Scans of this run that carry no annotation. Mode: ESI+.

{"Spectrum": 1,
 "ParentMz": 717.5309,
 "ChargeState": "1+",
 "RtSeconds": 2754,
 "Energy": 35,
 "mass": [575.641, 576.487],
 "abundance": [252, 999]}

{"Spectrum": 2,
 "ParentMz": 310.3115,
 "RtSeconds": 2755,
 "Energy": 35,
 "mass": [135.112, 177.145, 204.069, 240.136, 244.122, 246.115, 267.934, 275.275, 282.071, 293.217],
 "abundance": [58, 75, 59, 57, 67, 146, 155, 833, 271, 999]}

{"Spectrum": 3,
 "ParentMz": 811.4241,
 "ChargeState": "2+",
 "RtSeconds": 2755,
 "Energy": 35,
 "mass": [666.261, 680.224, 680.966, 722.766, 736.893, 788.549, 793.894, 1066.514, 1165.555, 1222.580],
 "abundance": [95, 415, 124, 120, 999, 199, 101, 59, 137, 71]}

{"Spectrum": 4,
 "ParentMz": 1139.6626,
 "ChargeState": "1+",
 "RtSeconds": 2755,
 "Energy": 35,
 "mass": [914.495, 1010.602, 1053.544, 1081.533, 1082.552, 1111.537, 1121.610, 1122.597],
 "abundance": [13, 48, 27, 999, 28, 25, 405, 10]}

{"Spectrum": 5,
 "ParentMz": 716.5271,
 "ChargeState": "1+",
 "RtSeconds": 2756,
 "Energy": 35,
 "mass": [575.460],
 "abundance": [999]}

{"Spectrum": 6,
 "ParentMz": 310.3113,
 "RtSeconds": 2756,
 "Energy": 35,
 "mass": [163.121, 177.105, 205.190, 240.204, 244.088, 246.124, 267.980, 275.295, 282.014, 293.201],
 "abundance": [62, 59, 40, 64, 60, 138, 130, 647, 297, 999]}

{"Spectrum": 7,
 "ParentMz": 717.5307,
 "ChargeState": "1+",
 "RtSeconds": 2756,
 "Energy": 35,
 "mass": [575.495, 576.426],
 "abundance": [104, 999]}

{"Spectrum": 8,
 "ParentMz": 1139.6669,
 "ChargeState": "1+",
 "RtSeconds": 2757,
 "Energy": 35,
 "mass": [914.542, 1010.489, 1053.576, 1081.557, 1082.543, 1111.614, 1121.545, 1122.480],
 "abundance": [18, 44, 32, 999, 40, 30, 383, 17]}

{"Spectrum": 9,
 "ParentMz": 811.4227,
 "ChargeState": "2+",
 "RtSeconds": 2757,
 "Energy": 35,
 "mass": [666.645, 679.958, 680.570, 722.913, 736.836, 737.580, 788.546, 793.803, 1164.377, 1165.510],
 "abundance": [145, 212, 347, 156, 999, 297, 215, 128, 97, 192]}

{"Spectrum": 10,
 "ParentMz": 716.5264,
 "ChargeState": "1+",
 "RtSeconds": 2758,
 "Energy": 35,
 "mass": [575.408],
 "abundance": [999]}

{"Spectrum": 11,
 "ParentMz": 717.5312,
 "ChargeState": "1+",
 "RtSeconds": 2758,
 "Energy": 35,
 "mass": [575.713, 576.449],
 "abundance": [254, 999]}

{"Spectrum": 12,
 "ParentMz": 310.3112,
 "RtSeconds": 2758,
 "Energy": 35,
 "mass": [149.130, 163.104, 177.155, 204.047, 244.046, 246.046, 267.975, 275.259, 282.081, 293.223],
 "abundance": [80, 65, 70, 71, 132, 182, 149, 760, 325, 999]}

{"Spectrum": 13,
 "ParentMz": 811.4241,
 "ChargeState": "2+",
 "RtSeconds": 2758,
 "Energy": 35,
 "mass": [666.209, 680.385, 722.875, 736.900, 788.501, 793.574, 1066.483, 1164.473, 1165.537, 1222.516],
 "abundance": [96, 491, 98, 999, 145, 88, 63, 60, 143, 66]}

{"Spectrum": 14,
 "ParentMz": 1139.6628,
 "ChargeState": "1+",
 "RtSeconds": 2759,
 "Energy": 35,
 "mass": [914.597, 1010.510, 1053.682, 1081.557, 1082.550, 1111.637, 1121.571, 1122.557],
 "abundance": [16, 40, 29, 999, 26, 29, 406, 11]}

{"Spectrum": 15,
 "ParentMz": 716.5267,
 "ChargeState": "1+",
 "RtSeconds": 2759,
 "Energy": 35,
 "mass": [575.404],
 "abundance": [999]}

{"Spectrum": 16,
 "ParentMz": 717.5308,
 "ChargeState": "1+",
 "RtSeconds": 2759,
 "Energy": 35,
 "mass": [575.584, 576.422],
 "abundance": [183, 999]}

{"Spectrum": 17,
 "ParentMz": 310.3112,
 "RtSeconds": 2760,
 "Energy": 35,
 "mass": [149.167, 163.175, 204.055, 240.251, 243.997, 245.917, 267.967, 275.299, 282.024, 293.328],
 "abundance": [78, 69, 88, 74, 105, 242, 200, 769, 348, 999]}

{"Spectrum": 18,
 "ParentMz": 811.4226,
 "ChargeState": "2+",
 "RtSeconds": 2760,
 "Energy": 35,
 "mass": [666.154, 680.277, 680.909, 722.809, 736.753, 737.484, 788.527, 793.701, 1066.518, 1165.506],
 "abundance": [128, 514, 166, 126, 999, 381, 239, 88, 111, 237]}

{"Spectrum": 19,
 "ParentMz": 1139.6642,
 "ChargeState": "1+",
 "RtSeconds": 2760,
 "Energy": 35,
 "mass": [914.452, 1010.526, 1053.523, 1081.558, 1082.508, 1111.641, 1121.607, 1122.696],
 "abundance": [14, 44, 25, 999, 27, 27, 388, 13]}

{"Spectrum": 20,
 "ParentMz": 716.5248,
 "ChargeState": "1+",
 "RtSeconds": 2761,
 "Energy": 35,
 "mass": [575.417],
 "abundance": [999]}

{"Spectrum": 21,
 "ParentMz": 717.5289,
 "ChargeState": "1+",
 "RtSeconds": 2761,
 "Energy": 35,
 "mass": [575.794, 576.526],
 "abundance": [207, 999]}

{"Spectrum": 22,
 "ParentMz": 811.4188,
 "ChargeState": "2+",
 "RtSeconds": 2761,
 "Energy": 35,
 "mass": [666.174, 680.382, 722.980, 736.927, 788.499, 793.600, 1066.500, 1164.494, 1165.519, 1222.570],
 "abundance": [88, 487, 163, 999, 208, 104, 73, 76, 158, 71]}

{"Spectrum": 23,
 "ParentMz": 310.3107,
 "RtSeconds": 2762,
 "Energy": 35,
 "mass": [177.148, 203.973, 240.120, 244.119, 246.063, 267.915, 275.295, 282.013, 292.715, 293.330],
 "abundance": [97, 85, 82, 177, 295, 293, 927, 531, 76, 999]}

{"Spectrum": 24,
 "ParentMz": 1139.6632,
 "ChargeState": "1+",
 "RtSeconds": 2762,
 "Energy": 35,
 "mass": [1010.564, 1053.576, 1081.548, 1082.566, 1111.585, 1121.573, 1122.590],
 "abundance": [40, 35, 999, 37, 27, 378, 15]}

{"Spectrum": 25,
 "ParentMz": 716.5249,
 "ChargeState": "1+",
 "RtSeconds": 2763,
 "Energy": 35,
 "mass": [575.449],
 "abundance": [999]}

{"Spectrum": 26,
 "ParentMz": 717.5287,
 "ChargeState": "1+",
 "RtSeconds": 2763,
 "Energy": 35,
 "mass": [575.727, 576.555],
 "abundance": [200, 999]}

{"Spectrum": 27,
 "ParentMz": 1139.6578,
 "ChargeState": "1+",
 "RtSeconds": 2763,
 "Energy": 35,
 "mass": [914.488, 1010.532, 1053.480, 1081.545, 1082.523, 1111.594, 1121.602, 1122.613],
 "abundance": [16, 48, 31, 999, 26, 33, 386, 11]}

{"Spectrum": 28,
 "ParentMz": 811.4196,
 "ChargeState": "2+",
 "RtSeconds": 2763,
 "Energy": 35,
 "mass": [666.264, 679.881, 680.532, 722.818, 736.413, 737.015, 788.324, 788.962, 793.633, 1165.485],
 "abundance": [98, 137, 469, 81, 151, 999, 169, 92, 91, 157]}

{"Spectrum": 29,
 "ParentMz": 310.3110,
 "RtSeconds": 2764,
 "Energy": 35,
 "mass": [177.129, 202.027, 204.048, 240.199, 244.048, 246.017, 247.013, 268.097, 282.064, 293.197],
 "abundance": [72, 65, 108, 59, 131, 286, 74, 245, 694, 999]}

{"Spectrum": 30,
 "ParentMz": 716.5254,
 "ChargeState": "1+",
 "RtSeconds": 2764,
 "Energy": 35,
 "mass": [575.408],
 "abundance": [999]}

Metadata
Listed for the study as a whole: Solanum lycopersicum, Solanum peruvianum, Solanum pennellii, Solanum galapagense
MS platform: LTQ-FT (Thermo Fisher Scientific)
Sample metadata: tissue: fruit; cultivar: LA1589; organism: Solanum pimpinellifolium
Data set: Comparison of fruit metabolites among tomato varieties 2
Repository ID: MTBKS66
